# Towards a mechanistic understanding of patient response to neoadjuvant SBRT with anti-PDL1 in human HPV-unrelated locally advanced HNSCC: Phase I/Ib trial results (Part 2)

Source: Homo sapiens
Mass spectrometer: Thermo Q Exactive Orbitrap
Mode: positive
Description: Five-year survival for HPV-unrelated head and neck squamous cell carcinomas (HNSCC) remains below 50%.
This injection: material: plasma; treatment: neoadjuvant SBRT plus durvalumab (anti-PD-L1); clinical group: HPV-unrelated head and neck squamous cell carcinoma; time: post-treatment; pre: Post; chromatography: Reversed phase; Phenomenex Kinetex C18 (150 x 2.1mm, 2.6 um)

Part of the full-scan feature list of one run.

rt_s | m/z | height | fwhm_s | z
34 | 190.979 | 1.4e6 | 2 | -
34 | 149.953 | 7.4e5 | 2 | -
34 | 192.976 | 7.2e5 | 2 | 1
34 | 156.984 | 6.5e5 | 3 | -
34 | 79.519 | 4.9e5 | 2 | -
35 | 94.045 | 6.6e7 | 3 | 1
35 | 95.044 | 9.9e6 | 3 | -
35 | 94.545 | 6.6e6 | 3 | -
35 | 114.558 | 9.8e5 | 2 | -
35 | 95.545 | 7.7e5 | 3 | -
35 | 270.964 | 7.1e5 | 3 | 1
35 | 286.941 | 6.4e5 | 3 | -
35 | 128.019 | 1.4e7 | 3 | 1
35 | 125.038 | 6.7e6 | 3 | -
35 | 164.067 | 6.2e6 | 3 | -
35 | 141.051 | 3.6e6 | 3 | -
35 | 94.547 | 3.0e6 | 3 | -
35 | 124.044 | 1.6e6 | 3 | -
35 | 74.032 | 1.4e6 | 3 | -
35 | 223.989 | 1.4e6 | 3 | 1
35 | 91.542 | 9.0e5 | 3 | -
35 | 166.064 | 8.7e5 | 3 | -
35 | 353.946 | 5.2e5 | 3 | -
35 | 84.037 | 4.7e5 | 3 | -
35 | 152.036 | 6.4e6 | 3 | 1
35 | 265.015 | 4.1e6 | 3 | 1
35 | 192.061 | 2.5e6 | 3 | 1
35 | 241.999 | 2.1e6 | 3 | 1
35 | 141.006 | 1.8e6 | 3 | 1
35 | 182.033 | 8.5e5 | 3 | 1
35 | 146.030 | 6.9e5 | 3 | -
36 | 151.035 | 6.5e7 | 3 | 1
36 | 82.537 | 5.0e7 | 3 | 1
36 | 73.532 | 1.3e7 | 3 | 1
36 | 110.009 | 1.0e7 | 3 | 1
36 | 83.536 | 7.7e6 | 3 | -
36 | 83.037 | 6.6e6 | 3 | -
36 | 100.024 | 6.2e6 | 3 | 1
36 | 82.014 | 4.7e6 | 3 | 1
36 | 83.039 | 2.9e6 | 3 | -
36 | 74.531 | 1.5e6 | 3 | -
36 | 71.029 | 9.0e5 | 3 | -
36 | 101.025 | 7.7e5 | 3 | -
36 | 118.035 | 7.5e5 | 3 | -
36 | 90.526 | 1.1e8 | 3 | 1
36 | 167.013 | 1.0e8 | 3 | 1
36 | 125.986 | 8.9e7 | 3 | 1
36 | 81.520 | 6.2e7 | 3 | -
36 | 123.040 | 4.8e7 | 3 | 1
36 | 143.997 | 2.6e7 | 3 | 1
36 | 139.018 | 2.2e7 | 3 | 1
36 | 97.991 | 2.1e7 | 3 | 1
36 | 70.013 | 1.9e7 | 3 | -
36 | 255.944 | 1.4e7 | 3 | 1
36 | 79.018 | 1.4e7 | 3 | -
36 | 239.966 | 1.1e7 | 3 | 1
36 | 84.960 | 8.6e6 | 3 | -
36 | 280.993 | 7.5e6 | 3 | 1
36 | 91.027 | 7.1e6 | 3 | -
36 | 208.039 | 7.0e6 | 3 | 1
36 | 102.970 | 3.9e6 | 3 | -
36 | 82.022 | 3.7e6 | 3 | -
36 | 257.977 | 3.6e6 | 3 | 1
36 | 116.002 | 2.9e6 | 3 | -
36 | 232.928 | 2.9e6 | 3 | 1
36 | 214.917 | 2.8e6 | 3 | -
36 | 120.981 | 2.5e6 | 3 | -
36 | 185.023 | 2.0e6 | 3 | -
36 | 171.005 | 1.9e6 | 3 | -
36 | 129.979 | 1.8e6 | 3 | -
36 | 369.924 | 1.6e6 | 3 | 1
36 | 216.950 | 1.6e6 | 3 | -
36 | 83.517 | 1.3e6 | 3 | -
36 | 169.046 | 1.2e6 | 3 | 1
36 | 171.992 | 1.0e6 | 3 | -
36 | 159.024 | 8.6e5 | 1 | -
36 | 162.007 | 8.1e5 | 3 | -
36 | 198.939 | 8.0e5 | 3 | -
36 | 70.514 | 7.7e5 | 3 | -
36 | 165.067 | 7.3e5 | 3 | -
36 | 147.516 | 7.0e5 | 3 | -
36 | 91.524 | 7.0e5 | 3 | -
36 | 74.033 | 6.5e5 | 3 | -
36 | 234.961 | 6.3e5 | 3 | -
36 | 213.018 | 5.9e5 | 3 | -
36 | 143.048 | 5.8e5 | 3 | -
36 | 168.010 | 5.3e5 | 3 | -
36 | 344.875 | 5.1e5 | 3 | -
36 | 186.044 | 5.1e5 | 3 | -
36 | 245.915 | 5.0e5 | 3 | -
36 | 458.855 | 4.8e5 | 3 | -
36 | 259.937 | 4.7e5 | 3 | -
36 | 142.052 | 4.5e5 | 3 | -
36 | 99.531 | 1.4e7 | 4 | -
36 | 296.970 | 5.2e6 | 3 | 1
36 | 147.113 | 3.9e6 | 3 | 1
36 | 88.023 | 1.9e6 | 4 | -
36 | 273.954 | 1.9e6 | 3 | -
36 | 130.086 | 1.8e6 | 3 | -
36 | 385.901 | 1.6e6 | 3 | -
36 | 111.541 | 1.1e6 | 4 | -
36 | 91.024 | 9.7e5 | 3 | -
36 | 133.097 | 8.9e5 | 3 | -
36 | 100.033 | 8.0e5 | 3 | -
36 | 180.044 | 7.5e5 | 3 | -
36 | 250.938 | 6.8e5 | 3 | -
36 | 103.032 | 6.6e5 | 4 | -
36 | 116.070 | 5.4e5 | 3 | -
36 | 79.519 | 5.1e5 | 2 | -
36 | 147.990 | 4.7e5 | 3 | -
37 | 102.034 | 1.2e8 | 3 | 1
37 | 111.039 | 1.3e7 | 4 | -
37 | 102.535 | 1.1e7 | 3 | -
37 | 266.927 | 9.6e5 | 2 | -
37 | 307.953 | 7.6e5 | 2 | -
37 | 412.862 | 5.3e5 | 1 | -
37 | 480.850 | 5.0e5 | 1 | -
37 | 122.547 | 9.3e6 | 2 | -
37 | 152.947 | 2.6e6 | 2 | -
37 | 350.892 | 2.2e6 | 2 | -
37 | 282.904 | 2.1e6 | 2 | -
37 | 418.879 | 1.8e6 | 2 | -
37 | 486.866 | 1.3e6 | 2 | -
37 | 334.914 | 1.2e6 | 2 | 1
37 | 402.902 | 1.1e6 | 1 | -
37 | 323.931 | 9.6e5 | 2 | -
37 | 470.889 | 6.9e5 | 2 | -
37 | 548.837 | 4.9e5 | 1 | -
37 | 464.872 | 4.7e5 | 1 | -
37 | 538.876 | 4.4e5 | 1 | -
37 | 288.921 | 1.2e7 | 2 | 1
37 | 220.934 | 9.8e6 | 2 | 1
37 | 356.909 | 4.7e6 | 2 | 1
37 | 272.944 | 2.7e6 | 2 | 1
37 | 193.973 | 2.5e6 | 2 | -
37 | 204.957 | 1.7e6 | 2 | -
37 | 340.931 | 1.4e6 | 2 | 1
37 | 408.919 | 1.4e6 | 2 | 1
37 | 554.854 | 9.2e5 | 2 | -
37 | 622.841 | 7.7e5 | 1 | 1
37 | 690.829 | 6.9e5 | 1 | -
37 | 544.893 | 6.8e5 | 2 | 1
37 | 170.957 | 5.8e5 | 2 | -
37 | 758.816 | 5.3e5 | 1 | -
37 | 203.223 | 5.0e5 | 2 | -
37 | 146.165 | 4.5e5 | 2 | -
38 | 424.896 | 4.5e6 | 2 | 1
38 | 492.883 | 3.2e6 | 2 | 1
38 | 560.871 | 2.5e6 | 2 | 1
38 | 628.858 | 2.2e6 | 2 | -
38 | 696.846 | 2.0e6 | 2 | -
38 | 764.833 | 1.5e6 | 2 | -
38 | 832.820 | 9.8e5 | 2 | -
38 | 476.906 | 8.2e5 | 2 | -
38 | 900.808 | 7.2e5 | 2 | -
38 | 612.881 | 5.7e5 | 2 | -
38 | 631.867 | 4.6e5 | 2 | -
38 | 665.860 | 5.4e5 | 2 | -
38 | 699.854 | 4.7e5 | 2 | -
38 | 90.976 | 8.6e7 | 2 | 1
38 | 158.964 | 3.8e7 | 2 | 1
38 | 362.926 | 2.7e7 | 2 | 1
38 | 430.913 | 2.5e7 | 2 | 1
38 | 498.900 | 1.6e7 | 2 | 1
38 | 566.888 | 1.2e7 | 1 | 1
38 | 294.938 | 1.2e7 | 2 | 1
38 | 634.875 | 1.0e7 | 1 | 1
38 | 702.862 | 9.0e6 | 1 | 1
38 | 770.850 | 6.5e6 | 1 | 1
38 | 175.119 | 5.9e6 | 2 | 1
38 | 838.837 | 4.8e6 | 1 | 1
38 | 906.825 | 2.5e6 | 1 | 1
38 | 446.887 | 1.8e6 | 2 | -
38 | 185.115 | 1.8e6 | 4 | 1
38 | 191.076 | 1.8e6 | 2 | 1
38 | 668.869 | 1.7e6 | 1 | -
38 | 736.856 | 1.7e6 | 1 | -
38 | 156.077 | 1.7e6 | 3 | 1
38 | 132.003 | 1.5e6 | 2 | -
38 | 600.881 | 1.3e6 | 1 | -
38 | 514.874 | 1.2e6 | 2 | -
38 | 974.812 | 1.1e6 | 1 | -
38 | 804.844 | 1.1e6 | 1 | -
38 | 582.862 | 8.9e5 | 2 | -
38 | 177.061 | 8.6e5 | 2 | -
38 | 135.003 | 8.6e5 | 3 | -
38 | 169.095 | 7.8e5 | 2 | -
38 | 327.051 | 7.1e5 | 2 | -
38 | 650.849 | 7.0e5 | 2 | -
38 | 718.836 | 6.0e5 | 1 | 1
38 | 669.370 | 5.5e5 | 1 | -
38 | 105.042 | 5.4e5 | 2 | -
38 | 270.977 | 5.4e5 | 2 | -
38 | 155.079 | 4.8e5 | 2 | -
38 | 786.824 | 4.8e5 | 1 | -
38 | 226.951 | 1.3e8 | 2 | 1
38 | 242.925 | 7.5e6 | 2 | 1
38 | 378.900 | 2.1e6 | 2 | -
38 | 219.083 | 1.6e6 | 2 | -
38 | 197.101 | 1.3e6 | 2 | -
